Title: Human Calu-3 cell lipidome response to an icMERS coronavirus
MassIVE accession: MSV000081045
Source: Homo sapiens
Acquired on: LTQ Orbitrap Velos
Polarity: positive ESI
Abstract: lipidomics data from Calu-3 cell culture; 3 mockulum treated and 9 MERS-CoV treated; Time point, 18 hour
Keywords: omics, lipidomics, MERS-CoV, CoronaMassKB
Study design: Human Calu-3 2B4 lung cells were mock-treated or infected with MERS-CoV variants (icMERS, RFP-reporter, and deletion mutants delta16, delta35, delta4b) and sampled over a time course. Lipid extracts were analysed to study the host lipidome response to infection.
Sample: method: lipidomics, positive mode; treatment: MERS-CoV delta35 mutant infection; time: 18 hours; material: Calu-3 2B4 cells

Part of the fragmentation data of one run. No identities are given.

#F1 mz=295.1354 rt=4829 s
<m_z>95.0377 122.9869 139.0737 149.0215 165.1053 169.0383 177.0903 178.9551 181.1288 193.1210 207.0038 217.1103 221.1512 231.1624 235.1572 236.0364 237.0444 238.2793 249.1786 251.1974 252.1302 253.1024 259.2516 263.1873 267.2611 276.2182 277.1749 278.1781</m_z>
<I>4 8 5 4 4 6 10 21 4 4 11 5 8 3 32 5 38 5 14 4 4 6 10 5 9 7 100 14</I>

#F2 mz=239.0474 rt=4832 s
<m_z>116.9680 117.9713 138.0005 156.0115 162.0006 179.0271 180.0110 180.9950 182.1540 195.0362 196.0397 197.0405 222.1856</m_z>
<I>41 17 42 3 22 71 4 27 8 46 100 43 4</I>

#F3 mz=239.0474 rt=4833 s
<m_z>124.0568 178.0754 179.0171 181.1486 182.1106 193.0824 195.0257 196.0337 197.0242 203.1628 220.2641 221.2133 222.1436</m_z>
<I>3 4 100 5 8 4 49 92 44 3 4 30 9</I>

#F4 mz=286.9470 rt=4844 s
<m_z>104.8931 135.1602 139.0005 155.0833 177.0713 205.0245 213.1079 226.2800 227.1886 228.9556 230.1559 241.1701 242.1795 244.0808 245.1114 250.3158 268.3323 269.2407 270.1429</m_z>
<I>100 3 6 4 4 16 6 8 9 17 3 6 4 4 15 4 9 40 14</I>

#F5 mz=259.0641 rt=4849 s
<m_z>58.9970 75.0536 76.0811 119.1180 123.1006 139.0143 149.1601 153.1654 156.9686 171.0699 175.0921 177.0436 181.2077 185.0628 189.1424 200.0818 201.0670 203.0735 205.9916 213.1792 215.1656 216.1788 217.1146 218.1206 224.1995 240.2867 241.2847 242.1427</m_z>
<I>9 4 5 4 3 5 3 4 65 4 13 10 4 12 7 11 20 6 3 7 25 9 100 5 3 6 85 29</I>

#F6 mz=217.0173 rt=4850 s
<m_z>111.0771 114.0341 114.9940 128.9987 135.0190 138.1197 155.0087 156.9843 158.0490 173.0102 174.0154 175.0318 175.9767 180.2112 181.1633 189.0227 198.2322 199.0370 200.0618</m_z>
<I>4 7 6 7 4 4 46 100 9 47 6 20 13 8 5 8 4 52 10</I>

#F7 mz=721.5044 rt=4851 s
<m_z>133.9881 140.8358 151.1870 183.9352 184.0735 185.0758 201.1221 211.0981 244.8836 329.1447 350.3770 400.9931 452.9983</m_z>
<I>5 6 5 6 100 8 5 5 5 6 7 8 6</I>

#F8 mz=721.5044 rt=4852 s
<m_z>184.0636 397.3287 463.5053 465.4449 483.4044 485.3771 533.5373 549.4500 591.5139 595.6099 597.5201 605.3569 636.3347 637.3029 639.4551 647.4666 654.4037 660.0273 661.4055 662.3517 663.3889 664.3853 677.4919 685.5604 686.5870 702.9843 703.7332 704.6106</m_z>
<I>11 11 8 8 11 9 9 11 8 9 13 11 9 17 30 11 7 8 100 16 38 8 22 11 11 64 76 24</I>

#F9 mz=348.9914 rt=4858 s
<m_z>123.0782 133.0328 163.0707 179.0677 187.0998 189.1972 221.1621 233.2192 237.1161 249.1884 261.2860 267.0726 275.1985 277.2052 278.2669 287.1981 288.2708 289.1544 291.1144 303.3551 305.1661 306.2307 307.2167 313.2975 330.3620 331.2415 332.2020 334.1945</m_z>
<I>5 6 4 8 5 4 5 5 4 6 5 12 8 6 4 4 5 31 23 5 7 9 10 12 9 100 15 4</I>

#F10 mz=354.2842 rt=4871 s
<m_z>103.0260 175.0399 294.2795 295.2650 296.2145 312.2910 318.3624 319.2939 336.2508 337.3008</m_z>
<I>100 52 5 3 5 4 4 3 21 28</I>

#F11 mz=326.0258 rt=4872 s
<m_z>98.9839 153.0699 197.0788 223.9946 224.9789 233.0361 249.9740 266.0056 266.9867 267.0111 267.9932</m_z>
<I>13 4 3 25 59 7 12 15 100 21 7</I>

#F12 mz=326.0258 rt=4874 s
<m_z>123.1007 133.0264 137.0428 175.0120 177.1330 183.0321 195.2215 197.1490 239.1767 245.1424 250.9953 253.2247 265.9247 267.0941 268.1941 269.1888 281.2139 283.1980 285.1564 291.1168 308.2674 309.2495 310.2297</m_z>
<I>4 8 4 4 5 9 5 17 4 7 43 7 8 100 6 8 4 4 7 7 13 33 13</I>

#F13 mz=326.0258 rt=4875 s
<m_z>123.0968 139.1714 177.1522 179.1237 181.0314 182.0373 193.1172 203.0329 209.1609 211.2304 219.2097 237.2579 238.1808 251.2123 263.3075 265.1180 266.0135 267.0465 268.2178 280.3163 284.2207 289.1685 290.3475 291.3068 298.2403 307.2442 308.3233 309.2562</m_z>
<I>5 4 4 6 7 4 8 5 4 6 4 5 7 5 8 16 100 40 9 8 9 6 8 7 7 51 60 23</I>

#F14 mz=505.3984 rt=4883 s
<m_z>179.0750 311.3271 347.2525 371.1146 373.2722 393.2687 401.4029 411.2838 417.4541 418.4461 421.1696 423.2202 429.4125 431.4712 443.5297 445.3256 446.2308 447.2851 448.1855 461.3442 462.3826 463.4760 469.4523 470.3996 486.5378 487.4793 488.4805 496.9096</m_z>
<I>4 3 5 5 3 3 4 3 13 3 11 17 4 9 3 35 13 24 5 11 4 6 12 4 7 100 21 26</I>

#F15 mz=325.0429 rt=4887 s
<m_z>122.9533 137.0476 139.1053 149.0300 163.1635 177.0726 180.0782 181.0197 193.0699 195.0885 209.1281 211.0132 237.0620 243.0314 250.1428 251.1397 253.2181 263.2255 264.9015 266.0284 267.0514 279.2446 282.3367 283.2830 289.2182 306.2911 307.2122 308.2069</m_z>
<I>6 4 4 4 4 4 5 9 5 5 6 4 10 8 5 6 5 7 88 20 22 10 7 6 13 36 100 6</I>

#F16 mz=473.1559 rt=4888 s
<m_z>103.0752 104.9920 116.9679 123.0407 123.0805 134.9788 195.0360 195.0980 227.0387 232.1978 237.0830 248.7829 266.1558 296.9420 298.0362 302.0452 352.3539 361.1566 399.1996 417.2188 432.9548 468.2234 471.3178</m_z>
<I>12 19 9 5 5 3 97 5 4 3 57 3 4 10 3 4 3 39 5 100 4 4 4</I>

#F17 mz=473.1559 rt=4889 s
<m_z>195.0440 237.0472 287.0598 289.0348 361.2822 363.0857 385.3365 388.1923 389.1823 390.9510 399.3346 412.3232 413.1777 415.1298 417.2534 430.3144 431.2760 437.3265 454.4464 455.3820 456.3730</m_z>
<I>10 100 5 3 4 4 4 4 3 5 6 3 17 13 84 4 4 4 11 31 8</I>

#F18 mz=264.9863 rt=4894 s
<m_z>221.9925 222.9768 223.9782 247.2422 264.9869</m_z>
<I>7 100 16 8 77</I>

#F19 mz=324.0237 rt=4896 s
<m_z>178.9770 180.0094 181.0361 183.1517 209.0450 210.0753 225.1781 235.1264 239.0197 249.1306 251.1418 261.1794 263.1917 263.9962 264.9731 266.0507 277.1888 278.1977 279.1413 280.2092 281.1384 282.1529 287.2781 288.1740 296.3008 305.2559 306.2516 307.1938</m_z>
<I>27 12 9 7 8 7 9 14 19 11 13 12 29 51 43 14 12 7 14 8 14 17 9 8 8 67 100 37</I>

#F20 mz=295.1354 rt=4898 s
<m_z>123.0989 137.0407 149.0978 159.1371 165.0883 171.0146 177.1241 179.0335 181.1773 207.1618 221.1701 225.2098 233.1186 235.1031 236.2011 237.0499 241.3011 249.2050 251.1397 253.2084 259.2543 267.2355 276.2042 277.1684 278.1977</m_z>
<I>8 7 7 5 3 4 4 9 4 8 8 5 5 21 4 30 5 10 8 14 8 3 8 100 13</I>

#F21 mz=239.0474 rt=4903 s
<m_z>116.9680 117.9713 134.9787 138.0005 156.0110 162.0006 179.0271 180.0112 180.9951 182.1541 195.0362 196.0397 197.0409 222.1854</m_z>
<I>67 28 5 46 4 22 45 4 28 11 45 100 42 4</I>

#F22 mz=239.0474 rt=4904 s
<m_z>124.1363 133.0379 179.0187 181.1148 193.1554 195.0724 196.0261 197.0321 220.1906 221.1966 222.2336</m_z>
<I>3 4 91 5 5 43 100 38 4 30 9</I>

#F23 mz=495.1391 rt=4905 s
<m_z>259.0650 327.0777 383.1410 439.2034</m_z>
<I>100 5 31 69</I>

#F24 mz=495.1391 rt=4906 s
<m_z>259.0746 383.2642 413.2279 435.3295 437.3111 439.2697 476.5343 477.4508</m_z>
<I>100 7 6 9 6 94 9 22</I>

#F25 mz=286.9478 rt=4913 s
<m_z>104.9207 137.0199 155.0329 177.1193 192.0793 195.1172 200.9959 202.0204 205.0198 210.2209 213.1006 227.0858 228.9099 241.1630 245.0996 245.9586 251.1328 259.2253 268.1705 269.2282 270.1473 278.0055</m_z>
<I>100 4 8 6 4 4 3 3 18 3 7 18 20 5 11 5 10 5 11 40 10 4</I>

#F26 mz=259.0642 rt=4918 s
<m_z>123.0433 127.0011 143.0430 149.1706 153.1482 156.9406 161.1238 163.1264 171.1079 174.1992 177.1067 182.1906 189.2404 196.1905 197.1804 198.9989 201.1530 202.1917 213.0689 215.1793 217.1285 231.1194 238.2795 240.2224 241.1747 242.3037</m_z>
<I>9 5 4 4 4 55 6 3 3 8 17 3 5 4 12 39 16 8 8 6 100 4 3 9 79 23</I>

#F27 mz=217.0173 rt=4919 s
<m_z>59.0731 114.0791 114.9954 129.0099 147.1538 155.0052 156.9470 157.8671 159.0856 173.0832 175.0937 176.0502 181.0890 199.1128</m_z>
<I>6 5 3 3 3 26 100 6 5 51 12 3 5 40</I>

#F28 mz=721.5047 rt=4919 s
<m_z>92.0643 131.9096 184.0731 236.0316 290.8289 331.7480 338.0446 400.9992 511.4392 661.4416</m_z>
<I>5 6 100 5 7 6 5 9 6 7</I>

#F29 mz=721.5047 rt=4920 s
<m_z>184.0415 357.0436 465.0859 491.4314 497.4692 519.7573 547.4636 563.4272 575.4855 581.3854 591.4948 597.6149 615.1328 629.6042 636.1321 637.2006 639.1881 647.5956 661.2334 662.5668 663.4038 664.1649 677.4622 685.8929 702.8108 703.6382 704.6283 712.8596</m_z>
<I>26 8 9 9 9 9 9 9 10 10 10 21 9 9 20 29 25 16 73 25 39 9 9 16 45 100 27 9</I>

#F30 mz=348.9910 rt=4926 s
<m_z>123.0200 179.1493 187.0243 193.0983 209.2319 211.1003 233.1967 235.1390 249.1505 251.1567 261.3048 266.9872 274.3240 285.2428 287.1686 288.0447 289.1166 289.8582 291.0880 292.1836 293.0934 303.3336 305.1659 313.1930 321.2948 330.7821 331.3943 332.2421</m_z>
<I>7 5 10 9 9 5 8 11 10 7 15 38 5 9 9 7 45 8 33 5 5 24 14 24 14 52 100 18</I>

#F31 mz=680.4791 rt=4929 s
<m_z>311.2118 429.4021 441.4916 535.5604 568.4968 578.8113 595.4033 596.2857 598.4177 599.4139 605.5612 608.6208 620.0247 620.6633 621.5850 622.6738 623.5308 624.5775 635.7538 637.2630 639.3928 644.6926 645.6335 651.3913 661.8630 662.6310 663.5970 671.7042</m_z>
<I>6 6 8 9 12 6 33 19 28 18 6 8 13 21 24 59 15 27 6 9 6 8 13 18 16 100 75 8</I>

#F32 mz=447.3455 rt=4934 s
<m_z>85.0708 99.0634 141.0773 149.0052 289.1856 307.1966 387.2608 429.4089 431.1924</m_z>
<I>33 24 99 12 100 44 4 6 5</I>

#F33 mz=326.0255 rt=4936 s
<m_z>98.9839 216.9896 223.9947 224.9791 233.0364 249.9743 266.0058 266.9868 267.0111 267.9922</m_z>
<I>14 4 26 58 8 14 16 100 21 5</I>

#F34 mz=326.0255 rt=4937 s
<m_z>89.0583 123.0590 133.0223 137.0904 175.0704 177.0390 183.0261 197.0705 239.1249 245.1277 250.9826 253.1983 266.1160 267.0414 268.1548 269.1610 281.2694 284.1941 285.1438 291.2606 292.3611 308.3369 309.2394 310.3139</m_z>
<I>3 4 4 7 6 8 7 10 4 13 44 8 5 100 6 8 3 4 8 8 4 12 38 3</I>

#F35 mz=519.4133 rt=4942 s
<m_z>103.0607 109.1010 110.8752 177.7838 179.0289 179.8149 195.1002 223.2122 253.1415 362.3427 371.9384 413.1505 434.7959 445.2431 452.7952 459.3295</m_z>
<I>47 62 69 55 74 64 94 66 69 58 52 70 75 67 100 67</I>

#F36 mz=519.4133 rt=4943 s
<m_z>195.1145 334.0136 349.1891 371.1261 387.3285 389.3362 403.3082 413.2351 416.1660 431.4468 434.1132 435.1233 437.1855 438.0709 445.4303 457.4173 459.3139 460.2889 461.2736 462.2103 473.5107 474.7212 475.4643 477.2804 483.5782 491.5681 501.4913 502.4565</m_z>
<I>4 4 4 4 4 4 4 4 6 5 6 10 15 4 7 5 25 10 22 4 6 5 7 7 8 7 100 24</I>

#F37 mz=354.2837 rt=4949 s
<m_z>103.0197 175.0501 294.2335 295.1682 296.1888 336.3410 337.2790</m_z>
<I>100 53 4 4 4 20 27</I>

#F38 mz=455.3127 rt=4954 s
<m_z>209.1223 251.0953 267.1709 273.2505 281.2274 307.2774 311.3356 315.1285 323.2556 325.2134 329.2541 348.7305 359.1380 367.2752 369.2467 370.0427 371.0630 373.1159 381.2550 395.2995 397.2323 409.4051 411.3093 413.2432 419.3322 437.3668 438.3535 446.9681</m_z>
<I>16 8 12 9 10 11 9 35 12 20 30 12 15 15 13 33 29 56 15 50 36 10 18 11 15 100 36 8</I>

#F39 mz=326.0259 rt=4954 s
<m_z>222.9939 223.9785 224.9792 266.0062 266.9898</m_z>
<I>4 8 34 41 100</I>

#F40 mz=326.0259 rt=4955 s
<m_z>123.1000 151.1208 181.1050 182.0407 193.1568 196.1462 207.1709 209.2676 210.1128 233.2903 238.2228 241.0776 251.1291 252.1231 263.1421 265.0971 266.0020 267.0992 268.1139 270.2771 279.2625 280.2875 283.3451 284.1737 290.2868 307.2783 308.3244 309.2640</m_z>
<I>3 4 8 4 6 4 4 4 5 6 4 6 10 6 6 19 100 23 9 3 7 7 5 10 11 53 56 24</I>

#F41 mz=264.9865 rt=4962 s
<m_z>221.9927 222.9768 223.9783 247.2419 264.9870</m_z>
<I>7 100 19 7 80</I>

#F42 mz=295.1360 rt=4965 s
<m_z>123.0809 137.0357 149.0591 151.0538 167.1038 177.1174 179.0377 191.1590 197.1208 207.1709 221.1834 231.2250 235.1148 235.9489 237.0811 239.1817 241.2727 249.2180 253.1807 259.2358 267.3150 276.3282 277.2205 278.2784</m_z>
<I>5 4 4 3 5 8 17 4 3 3 8 4 22 5 22 4 5 6 9 7 4 5 100 8</I>

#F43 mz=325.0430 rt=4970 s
<m_z>137.0618 163.1476 167.0976 181.0958 193.1157 195.1602 208.9615 223.2240 236.0972 237.0993 239.0569 243.0528 251.1255 261.2534 263.2437 264.1262 264.9981 266.0482 267.1164 278.2361 279.2605 281.1790 283.1830 289.0972 289.9058 306.2513 307.2677 308.2264</m_z>
<I>4 5 4 9 4 4 4 5 4 7 5 9 15 6 13 8 91 19 32 5 9 4 14 14 4 28 100 11</I>

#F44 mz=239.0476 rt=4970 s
<m_z>116.9679 117.9712 138.0005 162.0005 179.0269 180.9949 182.1538 195.0361 196.0396 197.0406 222.1853</m_z>
<I>39 17 28 16 49 21 7 45 100 44 3</I>

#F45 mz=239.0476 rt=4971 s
<m_z>124.1104 133.0887 164.1497 178.1651 178.9940 181.1033 182.1728 194.9981 196.0004 197.0074 220.2264 221.1375 222.2014</m_z>
<I>6 6 3 5 100 7 10 47 92 44 5 46 11</I>

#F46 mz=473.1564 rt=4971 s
<m_z>103.0753 104.9919 116.9679 122.0234 123.0418 131.0899 195.0362 231.8466 237.0830 253.1436 292.8870 296.9435 305.0933 320.9620 325.1587 341.1624 341.2335 361.1571 417.2190</m_z>
<I>14 13 6 4 5 4 77 4 48 4 4 9 5 4 5 6 4 36 100</I>

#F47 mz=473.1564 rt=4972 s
<m_z>194.9959 237.0604 287.0971 291.0993 327.3399 363.2007 385.2509 388.2585 391.1383 399.3041 412.4447 413.2244 415.2436 417.2946 427.4169 428.7230 437.4612 454.2924 455.3736 456.4305</m_z>
<I>12 100 4 4 3 3 5 5 10 4 7 11 10 87 4 3 4 12 29 7</I>

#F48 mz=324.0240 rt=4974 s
<m_z>123.0191 165.1751 179.1425 180.0141 181.0559 209.0852 235.1357 237.1402 238.9405 242.0002 249.2005 261.2610 262.2477 263.2048 264.0153 265.0088 266.1388 267.2184 268.1541 281.0399 282.1989 287.2704 288.2865 289.2819 296.2256 305.1784 306.1933 307.2364</m_z>
<I>6 7 12 14 9 10 17 8 27 7 10 8 6 15 71 35 18 7 5 7 7 5 12 10 7 60 100 36</I>

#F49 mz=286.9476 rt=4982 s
<m_z>104.9150 123.0944 155.0085 159.0767 177.0647 181.1324 205.0629 213.1464 226.1803 227.1356 228.9511 243.2261 244.1252 245.0836 252.2440 259.1592 267.1344 268.2227 269.1628</m_z>
<I>100 5 4 3 4 3 18 6 7 12 21 4 11 13 3 3 3 18 33</I>

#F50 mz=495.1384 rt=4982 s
<m_z>259.0652 383.1409 439.2036</m_z>
<I>100 13 46</I>

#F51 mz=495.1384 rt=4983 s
<m_z>259.0394 383.2292 413.1662 435.1103 436.4318 437.3078 439.2072 476.5551 477.3878 478.4258</m_z>
<I>100 5 6 14 3 4 99 9 20 3</I>
